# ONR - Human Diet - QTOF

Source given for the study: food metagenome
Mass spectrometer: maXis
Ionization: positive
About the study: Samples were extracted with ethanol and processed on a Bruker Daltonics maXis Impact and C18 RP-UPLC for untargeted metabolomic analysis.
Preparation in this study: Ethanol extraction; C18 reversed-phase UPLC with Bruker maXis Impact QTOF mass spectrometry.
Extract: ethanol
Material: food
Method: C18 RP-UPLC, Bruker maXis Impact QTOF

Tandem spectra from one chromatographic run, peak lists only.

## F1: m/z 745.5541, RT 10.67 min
{603.5315 <100>, 604.5351 <41>, 601.5073 <38>, 600.5043 <14>, 265.2509 <11>, 605.5381 <9>, 602.5107 <8>, 308.2920 <7>, 184.0725 <6>, 339.2862 <5>, 95.0853 <5>, 599.5000 <4>, 121.1006 <4>, 109.1006 <3>, 247.2417 <3>, 135.1160 <3>, 123.1170 <2>, 81.0698 <2>, 266.2549 <2>, 149.1316 <2>}

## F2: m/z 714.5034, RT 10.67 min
{577.5164 <100>, 573.4848 <75>, 574.4872 <32>, 578.5205 <24>, 239.2358 <10>, 265.2516 <7>, 575.4935 <6>, 313.2726 <5>, 308.2937 <5>, 109.1011 <4>, 95.0853 <4>, 121.1010 <4>, 304.2633 <3>, 339.2888 <3>, 81.0707 <3>, 135.1160 <3>, 97.1003 <3>, 261.2194 <2>, 282.2782 <2>, 123.1158 <2>}

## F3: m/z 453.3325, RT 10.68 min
{187.0357 <100>, 188.0399 <11>, 453.3333 <11>, 270.3133 <4>, 205.0454 <3>}

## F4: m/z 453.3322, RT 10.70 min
{187.0357 <100>, 453.3315 <13>, 188.0399 <12>}

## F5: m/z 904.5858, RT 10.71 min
{601.5168 <100>, 602.5190 <47>, 603.5234 <12>, 220.0359 <7>, 188.0922 <6>, 820.5420 <6>, 304.0781 <5>, 821.5485 <4>, 904.5861 <4>, 286.0677 <4>, 268.0575 <4>, 868.5690 <3>, 326.0566 <2>, 152.0702 <2>}

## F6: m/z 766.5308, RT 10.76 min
{164.0079 <100>, 763.5034 <44>, 622.4890 <41>, 120.9656 <35>, 766.5348 <28>, 600.5037 <28>, 720.4614 <27>, 625.5130 <21>, 603.5319 <18>, 599.4970 <13>, 723.4927 <12>, 626.5204 <11>, 764.5137 <10>, 601.5065 <9>, 621.4775 <9>, 604.5289 <8>, 623.4948 <8>, 457.2321 <6>, 184.0733 <6>, 458.2375 <5>, 721.4717 <5>, 640.4961 <5>}

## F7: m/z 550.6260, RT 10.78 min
{550.6266 <100>, 494.0021 <2>, 282.2756 <2>, 298.3443 <2>, 237.1078 <2>, 135.1151 <1>, 548.3634 <1>, 181.0860 <1>, 547.3618 <1>, 195.1290 <1>, 548.2722 <1>, 548.0475 <1>}

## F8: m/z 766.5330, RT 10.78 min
{164.0073 <100>, 763.5056 <43>, 622.4851 <41>, 120.9660 <32>, 600.5048 <29>, 766.5320 <26>, 720.4633 <26>, 625.5127 <22>, 623.4863 <15>, 723.4911 <14>, 599.5008 <14>, 764.5056 <13>, 604.5355 <12>, 603.5305 <12>, 626.5189 <11>, 184.0718 <8>, 621.4786 <8>, 724.4946 <8>, 601.5063 <7>, 721.4643 <5>, 457.2287 <5>, 762.5028 <5>}

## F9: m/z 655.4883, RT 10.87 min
{655.4857 <100>, 375.2519 <15>, 319.2259 <10>, 653.4315 <8>, 653.7655 <6>, 323.1487 <5>, 175.1329 <5>}

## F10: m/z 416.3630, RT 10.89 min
{151.0747 <100>, 416.3634 <25>, 150.0666 <22>, 152.0790 <20>, 191.1063 <19>, 123.0792 <5>, 164.0831 <5>, 177.0892 <4>, 205.1216 <4>, 122.0716 <3>, 192.1092 <3>}

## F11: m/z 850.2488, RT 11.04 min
{355.0689 <100>, 356.0696 <36>, 223.0627 <26>, 371.1004 <25>, 429.0871 <24>, 299.0599 <22>, 281.0503 <19>, 359.0281 <17>, 341.0181 <16>, 357.0688 <16>, 372.0984 <11>, 285.0067 <9>, 266.9983 <8>, 300.0631 <8>, 430.0853 <8>, 360.0316 <8>, 373.0980 <7>, 149.0419 <7>, 445.1212 <7>, 446.1159 <7>, 297.0788 <6>, 342.0182 <6>}

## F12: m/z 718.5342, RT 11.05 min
{577.5164 <100>, 578.5226 <42>, 574.4913 <14>, 579.5249 <8>, 265.2530 <7>, 239.2341 <5>, 313.2708 <4>, 308.2924 <4>, 575.4987 <3>, 184.0737 <3>, 607.3922 <3>, 551.3340 <3>, 240.2437 <3>, 123.1159 <3>, 121.1008 <3>, 339.2870 <3>, 573.4849 <3>, 95.0844 <2>, 247.2420 <2>, 495.2688 <2>}

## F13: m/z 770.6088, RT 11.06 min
{262.2511 <100>, 572.5352 <30>, 263.2558 <19>, 590.5491 <17>, 184.0739 <11>, 573.5409 <11>, 752.5965 <11>, 164.0080 <10>, 280.2641 <9>, 328.3182 <9>, 591.5518 <8>, 245.2242 <7>, 574.5540 <7>, 560.5369 <6>, 753.6088 <6>, 767.5375 <6>, 561.5405 <5>, 233.2298 <5>, 196.0717 <4>, 250.2518 <4>, 604.5372 <4>, 120.9677 <4>}

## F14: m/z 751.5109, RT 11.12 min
{163.0382 <100>, 184.0728 <16>, 709.3754 <13>, 164.0407 <11>, 711.3705 <9>, 145.0317 <5>, 749.4932 <4>, 165.0453 <4>, 599.5057 <4>, 135.0448 <4>, 751.5092 <4>, 577.5197 <3>, 117.0315 <3>}

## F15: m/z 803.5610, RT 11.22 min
{803.5607 <100>, 146.9807 <74>, 619.4686 <28>, 623.5016 <27>, 743.4565 <25>, 747.4881 <22>, 620.4768 <15>, 744.4621 <15>, 523.3279 <12>, 521.3027 <10>, 601.5210 <10>, 602.5164 <9>, 184.0683 <9>, 86.0972 <9>, 597.4860 <9>, 748.4902 <8>, 339.1671 <7>, 502.3297 <6>, 598.5018 <5>, 117.9576 <5>}

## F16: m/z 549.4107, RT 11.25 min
{549.4105 <100>, 383.3127 <24>, 405.2964 <23>, 327.2544 <17>, 127.1110 <16>, 298.3458 <16>, 494.0061 <15>, 547.3393 <13>, 384.3147 <11>, 547.3740 <10>, 123.1153 <7>, 349.2316 <6>, 328.2524 <6>}

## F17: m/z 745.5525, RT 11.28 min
{603.5318 <100>, 604.5385 <37>, 265.2513 <12>, 605.5394 <12>, 601.5100 <11>, 184.0724 <8>, 339.2859 <6>, 308.2916 <5>, 600.5050 <3>, 602.5125 <3>, 135.1168 <3>, 599.5041 <2>, 266.2536 <2>, 247.2411 <2>, 111.1145 <2>}

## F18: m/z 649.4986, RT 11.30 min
{649.4967 <100>, 647.4839 <28>, 449.3174 <17>, 608.4143 <13>, 209.1152 <9>, 439.3798 <9>, 427.3358 <7>, 183.1751 <6>, 440.3812 <6>, 447.3037 <6>, 450.3194 <5>, 462.3582 <4>, 109.1010 <4>, 608.4698 <4>, 461.3571 <3>, 211.1319 <3>, 291.1173 <3>, 135.1180 <3>, 609.4302 <3>, 448.3242 <3>, 137.0544 <3>, 428.3500 <3>}

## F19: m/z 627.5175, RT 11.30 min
{624.0319 <100>, 409.3305 <20>, 625.0302 <18>, 542.0111 <12>, 439.3782 <12>, 427.3370 <9>, 625.3051 <9>, 183.1725 <8>, 257.2101 <8>, 625.3917 <6>, 123.0408 <5>, 410.3278 <5>, 440.3778 <5>, 135.1183 <4>, 227.1628 <4>, 153.1266 <4>, 560.0225 <3>, 355.0721 <3>, 181.0858 <2>, 622.0374 <2>}

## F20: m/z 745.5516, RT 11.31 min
{603.5333 <100>, 604.5351 <39>, 601.5057 <12>, 265.2509 <12>, 184.0721 <10>, 605.5400 <9>, 339.2888 <8>, 135.1171 <5>, 308.2910 <5>, 247.2396 <5>, 742.5046 <3>, 121.1025 <3>, 109.1010 <3>, 83.0853 <3>, 306.2773 <3>, 111.1159 <3>, 95.0865 <3>, 307.2805 <3>, 600.4977 <2>, 123.1145 <2>, 107.0861 <2>, 149.1314 <2>}

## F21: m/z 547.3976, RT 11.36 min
{305.1367 <100>, 193.0122 <59>, 306.1424 <14>, 545.3982 <12>, 323.1464 <9>, 545.3587 <7>, 194.0157 <4>, 298.3422 <3>, 211.0206 <3>, 308.1952 <3>, 544.3899 <3>, 307.1443 <3>, 117.9612 <3>, 123.1175 <3>, 324.1466 <3>, 122.1054 <2>}

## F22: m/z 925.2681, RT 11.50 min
{355.0690 <100>, 371.1015 <46>, 356.0687 <36>, 429.0866 <34>, 359.0259 <25>, 341.0188 <25>, 223.0623 <24>, 357.0650 <22>, 299.0606 <21>, 281.0510 <17>, 372.1016 <17>, 430.0911 <14>, 373.0963 <14>, 445.1178 <13>, 285.0095 <13>, 297.0822 <9>, 266.9952 <8>, 361.0276 <8>, 300.0604 <8>, 431.0874 <8>, 360.0264 <7>, 446.1187 <7>}

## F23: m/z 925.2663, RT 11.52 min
{355.0685 <100>, 371.0996 <55>, 429.0892 <43>, 299.0619 <32>, 356.0693 <32>, 357.0664 <27>, 281.0507 <27>, 341.0181 <23>, 359.0273 <19>, 372.1034 <16>, 267.0018 <15>, 445.1165 <15>, 223.0630 <14>, 430.0892 <14>, 373.0937 <13>, 358.0617 <10>, 221.0834 <10>, 446.1149 <9>, 225.0397 <9>, 285.0122 <9>, 301.0577 <8>, 503.1062 <8>}

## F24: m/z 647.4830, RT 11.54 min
{647.4816 <100>, 209.1141 <27>, 447.3102 <24>, 425.3202 <9>, 461.3598 <8>, 439.3778 <7>, 448.3087 <6>, 183.1713 <6>, 440.3837 <6>, 210.1170 <4>, 645.4609 <4>, 311.2249 <4>, 169.1209 <4>, 117.9599 <3>, 115.9658 <3>, 95.0844 <3>, 217.1034 <3>, 181.0821 <3>, 645.3805 <2>}

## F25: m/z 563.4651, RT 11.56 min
{209.1167 <100>, 237.1113 <58>, 210.1199 <16>, 561.3800 <11>, 181.0497 <9>, 310.3101 <9>, 282.2746 <8>, 153.0522 <8>, 191.1092 <6>, 238.1138 <6>, 265.1778 <6>, 163.1101 <5>, 293.1744 <4>, 181.1211 <4>, 184.1745 <3>, 111.0425 <3>, 560.3762 <3>, 560.5175 <3>, 123.0399 <3>, 281.2993 <3>, 561.3133 <3>, 219.0973 <3>}

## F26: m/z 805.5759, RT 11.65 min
{805.5756 <100>, 146.9811 <24>, 523.3195 <17>, 623.4972 <15>, 619.4709 <11>, 747.4928 <7>, 802.5421 <6>, 639.4903 <6>, 803.5353 <6>, 524.3246 <6>, 624.5004 <5>, 743.4564 <4>, 601.5190 <4>, 597.4881 <3>, 744.4597 <3>, 620.4705 <3>, 745.4796 <3>, 339.2884 <3>, 640.4963 <2>, 748.4943 <2>, 265.2508 <2>, 184.0739 <2>}

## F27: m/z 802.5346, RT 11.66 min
{146.9815 <100>, 802.5309 <64>, 523.3221 <64>, 619.4705 <52>, 743.4651 <51>, 623.4948 <41>, 747.4914 <36>, 620.4662 <30>, 744.4657 <27>, 639.4920 <24>, 597.4753 <21>, 339.2868 <20>, 601.5070 <20>, 602.5121 <18>, 184.0707 <17>, 799.5463 <17>, 603.5237 <17>, 748.4913 <15>, 598.4912 <14>, 799.4778 <14>, 599.5036 <14>, 524.3188 <13>}

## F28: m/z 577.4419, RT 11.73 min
{577.4407 <100>, 575.4105 <25>, 411.3448 <16>, 355.2845 <16>, 405.3007 <12>, 155.1430 <12>, 377.2699 <11>, 383.3142 <11>, 127.1101 <7>, 412.3499 <7>, 183.1794 <6>, 433.3312 <4>, 128.1137 <3>, 184.1757 <3>, 356.2907 <3>, 575.3229 <3>}

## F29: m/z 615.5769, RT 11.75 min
{615.5774 <100>, 613.5504 <33>, 355.2806 <6>}

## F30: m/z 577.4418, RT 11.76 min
{577.4393 <100>, 355.2822 <15>, 377.2658 <9>, 411.3458 <9>, 439.3785 <8>, 383.3127 <8>, 575.4138 <6>, 183.1740 <5>, 433.3260 <4>, 405.2977 <4>, 127.1107 <4>, 356.2882 <4>, 461.3607 <3>, 412.3496 <3>, 378.2688 <2>, 575.4922 <2>, 384.3178 <2>, 223.0944 <2>, 440.3762 <2>, 327.2503 <2>, 434.3294 <1>, 305.1334 <1>}
